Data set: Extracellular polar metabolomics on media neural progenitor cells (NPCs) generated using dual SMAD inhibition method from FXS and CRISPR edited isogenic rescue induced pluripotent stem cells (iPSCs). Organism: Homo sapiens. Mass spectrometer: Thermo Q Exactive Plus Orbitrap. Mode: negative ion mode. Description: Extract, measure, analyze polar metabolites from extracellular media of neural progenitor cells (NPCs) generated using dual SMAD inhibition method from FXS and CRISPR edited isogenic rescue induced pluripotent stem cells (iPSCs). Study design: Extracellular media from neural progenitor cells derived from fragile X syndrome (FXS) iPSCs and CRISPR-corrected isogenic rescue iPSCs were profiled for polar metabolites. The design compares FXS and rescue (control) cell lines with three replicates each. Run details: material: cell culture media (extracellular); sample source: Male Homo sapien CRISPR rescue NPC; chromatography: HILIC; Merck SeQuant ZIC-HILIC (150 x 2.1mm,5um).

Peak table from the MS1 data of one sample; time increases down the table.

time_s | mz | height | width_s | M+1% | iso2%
175 | 119.043 | 7.7e4 | 16 | - | -
175 | 218.104 | 7.7e4 | 9 | - | -
175 | 212.057 | 7.7e4 | 12 | - | -
175 | 195.067 | 7.5e4 | 10 | - | -
175 | 139.974 | 6.4e4 | 9 | - | -
175 | 74.992 | 5.9e4 | 19 | - | -
176 | 132.048 | 4.4e5 | 17 | - | -
176 | 180.015 | 3.3e5 | 16 | - | -
176 | 100.945 | 2.5e5 | 9 | - | -
176 | 189.041 | 9.6e4 | 13 | - | -
176 | 182.046 | 9.1e4 | 12 | - | -
176 | 187.073 | 9.0e4 | 13 | - | -
176 | 90.026 | 8.2e4 | 29 | - | -
176 | 207.088 | 6.5e4 | 6 | - | -
176 | 174.961 | 6.1e4 | 20 | - | -
178 | 130.086 | 1.4e5 | 33 | - | -
178 | 114.055 | 1.2e5 | 31 | - | -
178 | 152.038 | 8.4e4 | 22 | - | -
178 | 139.039 | 8.4e4 | 26 | - | -
178 | 171.077 | 7.8e4 | 23 | - | -
178 | 179.034 | 6.8e4 | 12 | - | -
178 | 134.972 | 6.5e4 | 17 | - | -
179 | 115.014 | 1.1e5 | 9 | - | -
179 | 217.072 | 8.9e4 | 14 | - | -
179 | 168.049 | 8.2e4 | 26 | - | -
179 | 186.983 | 7.6e4 | 9 | - | -
179 | 206.046 | 6.0e4 | 6 | - | -
179 | 106.037 | 5.9e4 | 6 | - | -
181 | 194.905 | 7.9e5 | 138 | - | -
181 | 169.097 | 2.8e5 | 30 | - | -
182 | 131.034 | 7.1e5 | 13 | - | -
182 | 135.970 | 2.9e5 | 33 | - | -
182 | 79.956 | 1.9e5 | 20 | - | -
182 | 130.050 | 9.1e4 | 26 | - | -
182 | 158.054 | 9.1e4 | 20 | - | -
182 | 138.055 | 7.8e4 | 24 | - | -
182 | 213.077 | 7.2e4 | 7 | - | -
182 | 125.071 | 6.9e4 | 10 | - | -
182 | 201.089 | 6.7e4 | 6 | - | -
182 | 160.070 | 6.1e4 | 7 | - | -
184 | 121.028 | 4.8e5 | 27 | - | -
184 | 174.022 | 1.5e5 | 23 | - | -
184 | 133.991 | 1.4e5 | 16 | - | -
184 | 164.038 | 1.3e5 | 11 | - | -
184 | 97.065 | 1.2e5 | 23 | - | -
185 | 162.902 | 1.2e5 | 9 | - | -
185 | 166.017 | 1.0e5 | 22 | - | -
185 | 215.093 | 9.8e4 | 27 | - | -
185 | 136.014 | 9.4e4 | 19 | - | -
185 | 79.029 | 8.2e4 | 7 | - | -
185 | 197.092 | 7.9e4 | 7 | - | -
186 | 148.014 | 1.4e5 | 40 | - | -
186 | 272.883 | 1.2e5 | 87 | - | -
186 | 138.018 | 1.2e5 | 30 | - | -
186 | 117.927 | 1.1e5 | 26 | - | -
186 | 248.582 | 1.0e5 | 4 | - | -
186 | 90.970 | 1.0e5 | 31 | - | -
188 | 82.947 | 6.0e5 | 6 | - | -
188 | 166.050 | 9.7e4 | 29 | - | -
188 | 156.995 | 8.8e4 | 6 | - | -
188 | 327.180 | 7.0e4 | 99 | - | -
188 | 391.005 | 5.9e4 | 21 | 25 | -
189 | 116.927 | 8.3e5 | 20 | - | -
189 | 80.964 | 8.1e5 | 44 | - | -
189 | 130.935 | 4.9e5 | 6 | - | -
189 | 339.200 | 4.0e5 | 146 | - | -
189 | 176.020 | 3.9e5 | 11 | - | -
189 | 375.031 | 2.9e5 | 20 | 31 | -
189 | 127.050 | 2.0e5 | 36 | - | -
189 | 195.905 | 1.3e5 | 26 | - | -
189 | 298.156 | 1.0e5 | 101 | - | -
189 | 220.083 | 9.8e4 | 7 | - | -
189 | 369.043 | 6.0e4 | 7 | - | -
189 | 367.028 | 6.1e4 | 20 | - | -
191 | 162.066 | 6.9e5 | 6 | - | -
191 | 114.018 | 6.8e5 | 36 | - | -
191 | 173.046 | 6.2e5 | 7 | - | -
191 | 144.056 | 6.0e5 | 6 | - | -
191 | 99.019 | 6.0e5 | 6 | - | -
191 | 189.077 | 5.7e5 | 11 | - | -
191 | 138.066 | 5.7e5 | 17 | - | -
191 | 94.003 | 5.4e5 | 6 | - | -
191 | 149.046 | 5.4e5 | 29 | - | -
191 | 126.888 | 5.2e5 | 4 | - | -
191 | 146.071 | 4.8e5 | 37 | - | -
191 | 183.067 | 4.6e5 | 6 | - | -
191 | 119.024 | 4.5e5 | 6 | - | -
191 | 146.035 | 4.5e5 | 33 | - | -
191 | 160.051 | 4.4e5 | 9 | - | -
191 | 187.062 | 4.1e5 | 34 | - | -
191 | 164.046 | 3.8e5 | 6 | - | -
191 | 133.039 | 3.7e5 | 6 | - | -
191 | 200.093 | 3.7e5 | 7 | - | -
191 | 116.024 | 3.7e5 | 6 | - | -
191 | 190.073 | 3.5e5 | 6 | - | -
191 | 133.059 | 3.4e5 | 7 | - | -
191 | 158.046 | 3.3e5 | 6 | - | -
191 | 228.089 | 3.3e5 | 7 | - | -
191 | 120.019 | 3.3e5 | 6 | - | -
191 | 184.062 | 3.1e5 | 34 | - | -
